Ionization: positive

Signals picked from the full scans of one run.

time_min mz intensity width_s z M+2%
2.76 327.066 5.1e4 21 - -
2.76 116.071 4.7e4 49 - -
2.76 264.118 4.6e4 17 - -
2.76 157.097 3.7e4 21 - -
2.78 228.048 4.2e5 31 1 -
2.78 491.081 1.4e5 35 - -
2.78 110.024 1.4e5 37 - -
2.78 202.180 1.3e5 49 - -
2.78 298.096 1.3e5 29 - -
2.78 228.086 1.1e5 34 - -
2.78 497.068 1.0e5 40 - -
2.78 90.091 6.5e4 117 - -
2.78 95.024 6.2e4 23 - -
2.78 438.378 4.4e4 15 - -
2.78 194.081 3.4e4 17 - -
2.81 467.119 1.3e5 35 - -
2.81 152.071 6.2e4 29 - -
2.81 228.232 5.0e4 54 - -
2.81 131.082 4.3e4 20 - -
2.81 292.029 3.5e4 11 - -
2.84 104.034 6.7e4 28 - -
2.84 324.084 6.0e4 38 - -
2.86 304.299 3.7e5 62 1 -
2.86 443.060 1.8e5 47 - -
2.86 469.119 7.8e4 40 - -
2.86 229.155 6.0e4 40 - -
2.86 176.055 5.6e4 29 - -
2.86 513.063 5.4e4 29 - -
2.89 157.061 3.9e5 27 - -
2.89 169.097 4.9e4 31 - -
2.91 208.154 1.6e5 35 - -
2.91 204.050 1.5e5 30 - -
2.91 504.173 8.5e4 27 - -
2.91 506.172 6.8e4 39 - -
2.91 591.205 5.3e4 14 - -
2.91 255.170 4.8e4 12 - -
2.91 183.113 4.6e4 29 - -
2.91 374.071 4.4e4 12 - -
2.91 437.121 4.3e4 14 - -
2.91 403.066 3.4e4 12 - -
